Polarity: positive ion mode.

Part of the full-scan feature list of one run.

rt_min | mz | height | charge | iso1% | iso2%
9.43 | 110.019 | 2.7e1 | - | - | -
9.43 | 111.522 | 2.3e1 | - | - | -
9.43 | 101.508 | 4.1e0 | - | - | -
9.44 | 107.075 | 5.6e0 | - | - | -
9.45 | 186.965 | 4.1e1 | - | - | -
9.45 | 185.992 | 1.7e1 | - | - | -
9.45 | 112.520 | 1.2e1 | - | - | -
9.45 | 125.968 | 8.7e0 | - | - | -
9.45 | 110.525 | 8.1e0 | - | - | -
9.45 | 155.996 | 7.5e0 | - | - | -
9.45 | 111.986 | 2.2e1 | - | - | -
9.45 | 158.005 | 1.1e1 | - | - | -
9.45 | 165.987 | 7.1e0 | - | - | -
9.46 | 155.968 | 5.1e0 | - | - | -
9.48 | 100.011 | 8.1e0 | - | - | -
9.49 | 184.988 | 2.2e1 | - | - | -
9.50 | 102.094 | 1.9e1 | - | - | -
9.50 | 143.963 | 1.5e1 | - | - | -
9.50 | 159.974 | 1.2e1 | - | - | -
9.50 | 113.022 | 8.8e0 | - | - | -
9.50 | 140.958 | 6.1e0 | - | - | -
9.50 | 100.512 | 2.5e1 | - | - | -
9.50 | 184.994 | 2.0e1 | - | - | -
9.51 | 113.018 | 1.1e1 | - | - | -
9.52 | 112.517 | 1.4e1 | - | - | -
9.54 | 115.967 | 1.6e1 | - | - | -
9.55 | 149.952 | 7.1e0 | - | - | -
9.56 | 125.965 | 6.1e0 | - | - | -
9.57 | 241.895 | 2.8e1 | - | - | -
9.57 | 115.973 | 1.9e1 | - | - | -
9.57 | 114.971 | 6.1e0 | - | - | -
9.57 | 155.981 | 5.1e0 | - | - | -
9.60 | 147.972 | 6.2e0 | - | - | -
9.61 | 110.522 | 6.1e0 | - | - | -
9.61 | 184.992 | 2.1e1 | - | - | -
9.61 | 109.522 | 6.1e0 | - | - | -
9.61 | 101.073 | 5.9e0 | - | - | -
9.63 | 130.973 | 3.3e1 | - | - | -
9.63 | 139.991 | 2.6e1 | - | - | -
9.63 | 143.962 | 1.8e1 | - | - | -
9.63 | 100.014 | 8.1e0 | - | - | -
9.64 | 145.961 | 1.7e1 | - | - | -
9.64 | 101.015 | 5.7e0 | - | - | -
9.65 | 182.989 | 3.7e1 | - | - | -
9.65 | 127.975 | 6.1e0 | - | - | -
9.66 | 111.985 | 1.2e1 | - | - | -
9.66 | 137.996 | 7.1e0 | - | - | -
9.67 | 112.523 | 1.2e1 | - | - | -
9.67 | 155.000 | 3.9e1 | - | - | -
9.68 | 158.005 | 9.1e0 | - | - | -
9.69 | 156.994 | 8.1e0 | - | - | -
9.70 | 185.988 | 1.8e1 | - | - | -
9.71 | 100.510 | 2.8e1 | - | - | -
9.71 | 101.509 | 5.1e0 | - | - | -
9.72 | 201.013 | 2.6e1 | - | - | -
9.72 | 169.980 | 1.3e1 | - | - | -
9.72 | 159.972 | 8.1e0 | - | - | -
9.72 | 138.985 | 7.1e0 | - | - | -
9.73 | 130.970 | 4.8e1 | - | - | -
9.74 | 115.971 | 2.1e1 | - | - | -
9.74 | 112.520 | 1.1e1 | - | - | -
9.74 | 303.891 | 9.1e0 | - | - | -
9.75 | 111.987 | 1.8e1 | - | - | -
9.75 | 115.967 | 1.6e1 | - | - | -
9.75 | 165.982 | 8.1e0 | - | - | -
9.76 | 102.094 | 2.2e1 | - | - | -
9.78 | 183.085 | 2.2e1 | - | - | -
9.79 | 155.004 | 4.1e1 | - | - | -
9.79 | 100.512 | 2.8e1 | - | - | -
9.79 | 159.972 | 1.4e1 | - | - | -
9.79 | 101.508 | 6.1e0 | - | - | -
9.83 | 112.524 | 1.3e1 | - | - | -
9.84 | 182.986 | 3.4e1 | - | - | -
9.84 | 303.895 | 1.0e1 | - | - | -
9.85 | 125.966 | 5.1e0 | - | - | -
9.88 | 171.152 | 4.2e0 | - | - | -
9.89 | 102.092 | 1.8e1 | - | - | -
9.89 | 149.962 | 6.1e0 | - | - | -
9.90 | 163.996 | 5.1e0 | - | - | -
9.91 | 130.969 | 3.5e1 | - | - | -
9.91 | 236.949 | 5.1e0 | - | - | -
9.91 | 102.128 | 4.1e0 | - | - | -
9.92 | 128.953 | 3.6e1 | - | - | -
9.92 | 139.992 | 2.8e1 | - | - | -
9.92 | 101.074 | 6.1e0 | - | - | -
9.93 | 145.961 | 1.2e1 | - | - | -
9.94 | 169.978 | 1.1e1 | - | - | -
9.94 | 112.519 | 1.1e1 | - | - | -
9.94 | 143.958 | 1.8e1 | - | - | -
9.94 | 415.226 | 1.0e1 | - | - | -
9.95 | 111.986 | 2.0e1 | - | - | -
9.97 | 186.964 | 3.3e1 | - | - | -
9.97 | 102.095 | 2.0e1 | - | - | -
9.97 | 185.992 | 1.4e1 | - | - | -
9.98 | 101.010 | 7.9e0 | - | - | -
9.98 | 137.991 | 7.1e0 | - | - | -
9.99 | 128.956 | 3.6e1 | - | - | -
9.99 | 169.986 | 1.7e1 | - | - | -
9.99 | 141.000 | 1.5e1 | - | - | -
9.99 | 112.522 | 1.0e1 | - | - | -
10.00 | 117.966 | 9.1e0 | - | - | -
10.00 | 260.892 | 6.1e0 | - | - | -
10.00 | 183.991 | 6.1e0 | - | - | -
10.00 | 103.090 | 4.1e0 | - | - | -
10.00 | 113.016 | 8.0e0 | - | - | -
10.02 | 110.524 | 6.1e0 | - | - | -
10.03 | 107.073 | 5.1e0 | - | - | -
10.04 | 111.982 | 1.2e1 | - | - | -
10.05 | 149.957 | 6.1e0 | - | - | -
10.05 | 241.894 | 2.3e1 | - | - | -
10.05 | 115.967 | 2.1e1 | - | - | -
10.06 | 154.997 | 4.6e1 | - | - | -
10.06 | 185.986 | 1.8e1 | - | - | -
10.07 | 100.510 | 2.9e1 | - | - | -
10.09 | 110.520 | 6.1e0 | - | - | -
10.10 | 153.988 | 7.1e0 | - | - | -
10.10 | 158.009 | 6.1e0 | - | - | -
10.10 | 101.505 | 5.1e0 | - | - | -
10.10 | 129.952 | 5.1e0 | - | - | -
10.13 | 128.952 | 2.8e1 | - | - | -
10.14 | 130.971 | 3.8e1 | - | - | -
10.14 | 111.988 | 1.9e1 | - | - | -
10.14 | 126.959 | 4.1e0 | - | - | -
10.15 | 346.297 | 3.8e1 | - | - | -
10.15 | 182.990 | 3.4e1 | - | - | -
10.15 | 101.067 | 7.1e0 | - | - | -
10.17 | 111.523 | 2.3e1 | - | - | -
10.17 | 102.128 | 6.1e0 | - | - | -
10.18 | 390.333 | 2.2e1 | - | - | -
10.18 | 107.072 | 8.1e0 | - | - | -
10.19 | 128.957 | 4.4e1 | - | - | -
10.19 | 201.016 | 3.3e1 | - | - | -
10.19 | 182.986 | 3.2e1 | - | - | -
10.19 | 110.527 | 6.4e0 | - | - | -
10.20 | 191.183 | 1.5e1 | - | - | -
10.21 | 112.521 | 1.4e1 | - | - | -
10.21 | 165.990 | 8.1e0 | - | - | -
10.21 | 303.895 | 6.8e0 | - | - | -
10.22 | 100.512 | 2.8e1 | - | - | -
10.22 | 135.119 | 1.6e1 | - | - | -
10.23 | 115.970 | 2.2e1 | - | - | -
10.23 | 434.335 | 5.1e0 | - | - | -
10.24 | 341.282 | 9.1e0 | - | - | -
10.26 | 381.264 | 4.5e1 | - | - | -
10.26 | 113.019 | 1.2e1 | - | - | -
10.26 | 377.311 | 6.1e0 | - | - | -
10.26 | 109.517 | 5.1e0 | - | - | -
10.26 | 114.016 | 4.5e0 | - | - | -
10.27 | 117.966 | 1.3e1 | - | - | -
10.28 | 182.984 | 3.6e1 | - | - | -
10.29 | 139.988 | 4.1e1 | - | - | -
10.29 | 140.965 | 6.1e0 | - | - | -
10.30 | 382.270 | 9.8e0 | - | - | -
10.30 | 338.234 | 7.1e0 | - | - | -
10.31 | 209.203 | 6.1e0 | - | - | -
10.31 | 101.011 | 5.1e0 | - | - | -
10.32 | 201.013 | 3.2e1 | - | - | -
10.32 | 139.992 | 3.0e1 | - | - | -
10.32 | 102.097 | 1.9e1 | - | - | -
10.32 | 184.992 | 2.3e1 | - | - | -
10.33 | 337.245 | 3.1e1 | - | - | -
10.33 | 111.121 | 5.1e0 | - | - | -
10.34 | 115.966 | 2.0e1 | - | - | -
10.36 | 151.097 | 8.1e0 | - | - | -
10.36 | 101.016 | 4.3e0 | - | - | -
10.36 | 109.025 | 4.1e0 | - | - | -
10.37 | 114.973 | 1.1e1 | - | - | -
10.37 | 102.131 | 6.1e0 | - | - | -
10.37 | 125.985 | 4.4e0 | - | - | -
10.38 | 182.988 | 4.2e1 | - | - | -
10.38 | 147.970 | 4.6e0 | - | - | -
10.40 | 100.017 | 1.0e1 | - | - | -
10.40 | 107.074 | 5.1e0 | - | - | -
10.41 | 113.019 | 1.7e1 | - | - | -
10.41 | 111.988 | 1.4e1 | - | - | -
10.41 | 130.013 | 7.1e0 | - | - | -
10.41 | 110.519 | 6.1e0 | - | - | -
10.41 | 434.360 | 4.1e0 | - | - | -
10.42 | 110.524 | 7.8e0 | - | - | -
10.42 | 313.907 | 6.1e0 | - | - | -
10.43 | 102.093 | 1.7e1 | - | - | -
10.43 | 186.968 | 3.5e1 | - | - | -
10.43 | 346.297 | 1.8e1 | - | - | -
10.43 | 117.965 | 1.1e1 | - | - | -
10.43 | 165.988 | 1.1e1 | - | - | -
10.44 | 381.268 | 3.7e1 | - | - | -
10.44 | 145.959 | 1.3e1 | - | - | -
10.44 | 135.117 | 1.1e1 | - | - | -
10.45 | 335.264 | 5.1e0 | - | - | -
10.46 | 185.987 | 1.1e1 | - | - | -
10.46 | 694.396 | 6.6e0 | - | - | -
10.47 | 141.000 | 2.1e1 | - | - | -
10.48 | 128.955 | 3.0e1 | - | - | -
10.49 | 144.986 | 7.1e0 | - | - | -
10.50 | 124.966 | 5.1e0 | - | - | -
10.50 | 103.956 | 4.1e0 | - | - | -
10.51 | 156.007 | 5.9e0 | - | - | -
10.52 | 184.990 | 2.2e1 | - | - | -
10.53 | 144.991 | 6.1e0 | - | - | -
10.54 | 381.264 | 2.5e1 | - | - | -
10.54 | 100.017 | 9.1e0 | - | - | -
10.55 | 201.013 | 2.6e1 | - | - | -
10.55 | 115.965 | 2.3e1 | - | - | -
10.55 | 109.981 | 4.1e0 | - | - | -
10.59 | 110.021 | 4.0e1 | - | - | -
10.59 | 139.990 | 3.3e1 | - | - | -
10.59 | 112.520 | 1.9e1 | - | - | -
10.59 | 101.512 | 6.8e0 | - | - | -
10.60 | 241.888 | 2.1e1 | - | - | -
10.61 | 518.325 | 2.5e1 | - | - | -
10.61 | 158.003 | 1.2e1 | - | - | -
10.61 | 109.522 | 5.1e0 | - | - | -
10.62 | 110.019 | 2.7e1 | - | - | -
10.62 | 169.981 | 1.3e1 | - | - | -
10.63 | 156.996 | 1.2e1 | - | - | -
10.63 | 245.863 | 5.1e0 | - | - | -
10.65 | 130.968 | 2.8e1 | - | - | -
10.65 | 117.963 | 1.4e1 | - | - | -
10.65 | 112.517 | 1.1e1 | - | - | -
10.65 | 100.014 | 8.1e0 | - | - | -
10.66 | 128.952 | 3.2e1 | - | - | -
10.66 | 143.964 | 2.3e1 | - | - | -
10.67 | 111.983 | 1.4e1 | - | - | -
10.67 | 102.125 | 6.1e0 | - | - | -
10.68 | 100.511 | 3.5e1 | - | - | -
10.68 | 112.521 | 1.2e1 | - | - | -
10.68 | 157.001 | 8.1e0 | - | - | -
10.68 | 125.971 | 6.1e0 | - | - | -
10.68 | 161.975 | 5.1e0 | - | - | -
10.70 | 241.893 | 2.2e1 | - | - | -
10.71 | 102.034 | 6.8e0 | - | - | -
10.71 | 219.018 | 4.8e0 | - | - | -
10.71 | 149.950 | 7.7e0 | - | - | -
10.72 | 111.985 | 1.9e1 | - | - | -
10.72 | 102.093 | 1.8e1 | - | - | -
10.72 | 145.932 | 1.0e1 | - | - | -
10.72 | 110.518 | 7.1e0 | - | - | -
10.73 | 100.012 | 8.1e0 | - | - | -
10.74 | 111.523 | 2.5e1 | - | - | -
10.74 | 137.968 | 6.2e0 | - | - | -
10.75 | 139.992 | 3.3e1 | - | - | -
10.76 | 140.998 | 1.6e1 | - | - | -
10.76 | 275.208 | 5.1e0 | - | - | -
10.76 | 100.509 | 2.6e1 | - | - | -
10.77 | 128.955 | 2.9e1 | - | - | -
10.78 | 185.991 | 1.6e1 | - | - | -
10.78 | 114.972 | 6.0e0 | - | - | -
10.80 | 143.964 | 2.5e1 | - | - | -
10.81 | 128.957 | 3.2e1 | - | - | -
10.81 | 115.968 | 2.5e1 | - | - | -
10.82 | 102.132 | 7.1e0 | - | - | -
10.82 | 101.507 | 6.1e0 | - | - | -
10.82 | 154.994 | 3.2e1 | - | - | -
10.82 | 303.882 | 6.1e0 | - | - | -
10.82 | 109.024 | 5.4e0 | - | - | -
10.83 | 130.966 | 2.7e1 | - | - | -
10.85 | 163.986 | 8.0e0 | - | - | -
10.85 | 117.962 | 7.1e0 | - | - | -
10.86 | 277.222 | 3.8e1 | - | - | -
10.86 | 139.993 | 3.3e1 | - | - | -
10.86 | 101.080 | 9.1e0 | - | - | -
10.87 | 117.957 | 7.1e0 | - | - | -
10.87 | 149.953 | 5.7e0 | - | - | -
10.87 | 112.519 | 1.8e1 | - | - | -
10.88 | 114.077 | 6.1e0 | - | - | -
10.88 | 110.523 | 6.1e0 | - | - | -
10.89 | 142.968 | 1.1e1 | - | - | -
10.89 | 112.956 | 8.1e0 | - | - | -
10.90 | 351.157 | 5.1e0 | - | - | -
10.91 | 128.954 | 2.5e1 | - | - | -
10.91 | 241.890 | 1.8e1 | - | - | -
10.91 | 159.964 | 6.1e0 | - | - | -
10.92 | 102.132 | 4.1e0 | - | - | -
10.93 | 184.990 | 3.2e1 | - | - | -
10.93 | 130.971 | 2.5e1 | - | - | -
10.93 | 101.071 | 9.1e0 | - | - | -
10.93 | 101.509 | 7.2e0 | - | - | -
10.94 | 102.094 | 1.6e1 | - | - | -
10.96 | 201.012 | 2.5e1 | - | - | -
10.96 | 184.994 | 2.2e1 | - | - | -
10.96 | 102.033 | 7.1e0 | - | - | -
10.96 | 236.951 | 5.1e0 | - | - | -
10.98 | 128.956 | 3.1e1 | - | - | -
10.98 | 254.915 | 8.1e0 | - | - | -
10.98 | 138.989 | 7.1e0 | - | - | -
10.98 | 112.965 | 1.2e1 | - | - | -
10.99 | 111.523 | 2.7e1 | - | - | -
10.99 | 241.893 | 2.0e1 | - | - | -
10.99 | 114.973 | 9.1e0 | - | - | -
10.99 | 101.015 | 7.1e0 | - | - | -
10.99 | 110.524 | 5.8e0 | - | - | -
11.00 | 117.963 | 9.1e0 | - | - | -
11.00 | 171.154 | 5.1e0 | - | - | -
11.00 | 102.129 | 4.1e0 | - | - | -
11.01 | 100.014 | 1.3e1 | - | - | -
11.01 | 126.970 | 5.1e0 | - | - | -
11.02 | 109.014 | 4.1e0 | - | - | -
11.03 | 143.965 | 2.4e1 | - | - | -
11.03 | 140.962 | 8.1e0 | - | - | -
11.04 | 101.010 | 7.1e0 | - | - | -
11.08 | 110.021 | 4.3e1 | - | - | -
11.08 | 165.986 | 9.1e0 | - | - | -
11.09 | 145.967 | 1.2e1 | - | - | -
11.09 | 201.012 | 1.9e1 | - | - | -
11.09 | 101.076 | 1.1e1 | - | - | -
11.09 | 127.969 | 4.1e0 | - | - | -
11.12 | 182.987 | 3.7e1 | - | - | -
11.13 | 184.993 | 2.6e1 | - | - | -
11.13 | 111.521 | 2.3e1 | - | - | -
11.13 | 102.094 | 1.7e1 | - | - | -
11.13 | 169.990 | 1.0e1 | - | - | -
11.13 | 130.019 | 4.1e0 | - | - | -
11.14 | 185.995 | 9.1e0 | - | - | -
11.15 | 184.989 | 2.6e1 | - | - | -
11.15 | 110.522 | 7.1e0 | - | - | -
11.15 | 186.970 | 3.2e1 | - | - | -
11.16 | 114.969 | 6.1e0 | - | - | -
11.16 | 256.922 | 6.1e0 | - | - | -
11.17 | 201.014 | 2.2e1 | - | - | -
11.17 | 241.892 | 2.1e1 | - | - | -
11.17 | 183.980 | 6.4e0 | - | - | -
11.18 | 143.001 | 8.0e0 | - | - | -
11.18 | 146.993 | 6.1e0 | - | - | -
11.19 | 142.963 | 1.2e1 | - | - | -
11.19 | 159.974 | 9.6e0 | - | - | -
11.20 | 113.018 | 2.0e1 | - | - | -
11.20 | 100.016 | 1.3e1 | - | - | -
11.20 | 102.091 | 1.5e1 | - | - | -
11.21 | 521.346 | 6.1e0 | - | - | -
11.22 | 102.132 | 6.1e0 | - | - | -
11.25 | 169.981 | 9.8e0 | - | - | -
11.25 | 156.011 | 5.1e0 | - | - | -
11.26 | 102.094 | 1.8e1 | - | - | -
11.26 | 145.954 | 1.4e1 | - | - | -
11.26 | 124.963 | 1.0e1 | - | - | -
11.26 | 333.251 | 1.5e1 | - | - | -
11.27 | 139.992 | 4.2e1 | - | - | -
11.27 | 111.984 | 1.4e1 | - | - | -
11.28 | 121.124 | 5.1e0 | - | - | -
11.28 | 109.521 | 4.1e0 | - | - | -
11.29 | 335.273 | 8.1e0 | - | - | -
11.30 | 110.019 | 3.2e1 | - | - | -
11.31 | 117.932 | 5.1e0 | - | - | -
11.31 | 101.009 | 6.1e0 | - | - | -
11.32 | 201.012 | 2.2e1 | - | - | -
11.32 | 153.965 | 5.1e0 | - | - | -
11.34 | 184.989 | 2.9e1 | - | - | -
11.35 | 130.968 | 2.0e1 | - | - | -
11.36 | 158.970 | 4.1e1 | - | - | -
11.36 | 335.261 | 7.1e0 | - | - | -
11.37 | 110.022 | 3.8e1 | - | - | -
11.37 | 128.955 | 2.5e1 | - | - | -
11.37 | 145.959 | 1.4e1 | - | - | -
11.37 | 143.961 | 3.3e1 | - | - | -
11.37 | 241.890 | 2.2e1 | - | - | -
11.37 | 114.016 | 6.1e0 | - | - | -
11.37 | 101.512 | 4.9e0 | - | - | -
11.38 | 113.019 | 1.4e1 | - | - | -
11.38 | 144.991 | 1.1e1 | - | - | -
11.39 | 140.962 | 1.2e1 | - | - | -
11.39 | 243.892 | 1.0e1 | - | - | -
11.40 | 154.993 | 3.0e1 | - | - | -
11.41 | 520.339 | 3.6e1 | 1 | 43 | -
11.42 | 487.252 | 1.2e1 | - | - | -
11.42 | 143.967 | 2.5e1 | - | - | -
11.42 | 140.996 | 2.1e1 | - | - | -
11.42 | 101.010 | 9.1e0 | - | - | -
11.42 | 478.290 | 5.7e0 | - | - | -
11.43 | 144.986 | 1.0e1 | - | - | -
11.44 | 158.966 | 4.4e1 | - | - | -
11.44 | 110.021 | 3.5e1 | - | - | -
11.44 | 101.076 | 1.5e1 | - | - | -
11.44 | 149.957 | 7.1e0 | - | - | -
11.44 | 126.961 | 6.3e0 | - | - | -
11.45 | 117.958 | 9.1e0 | - | - | -
11.48 | 155.000 | 2.2e1 | - | - | -
11.48 | 146.984 | 6.1e0 | - | - | -
11.49 | 145.958 | 1.2e1 | - | - | -
11.50 | 100.014 | 1.1e1 | - | - | -
11.51 | 140.956 | 8.4e0 | - | - | -
11.51 | 125.963 | 7.1e0 | - | - | -
11.52 | 110.520 | 8.1e0 | - | - | -
11.53 | 139.992 | 4.6e1 | - | - | -
11.53 | 113.017 | 1.7e1 | - | - | -
11.53 | 185.987 | 1.1e1 | - | - | -
11.53 | 130.971 | 1.9e1 | - | - | -
11.53 | 117.963 | 1.3e1 | - | - | -
11.53 | 272.881 | 5.1e0 | - | - | -
11.53 | 130.017 | 5.1e0 | - | - | -
11.54 | 337.275 | 8.1e0 | - | - | -
11.54 | 114.974 | 7.1e0 | - | - | -
11.54 | 155.974 | 4.1e0 | - | - | -
11.57 | 139.994 | 4.2e1 | - | - | -
11.57 | 158.965 | 3.8e1 | - | - | -
11.57 | 159.968 | 9.1e0 | - | - | -
11.58 | 113.020 | 1.7e1 | - | - | -
11.58 | 140.993 | 2.4e1 | - | - | -
11.58 | 101.074 | 1.5e1 | - | - | -
11.58 | 333.237 | 6.1e0 | - | - | -
11.59 | 184.990 | 3.6e1 | - | - | -
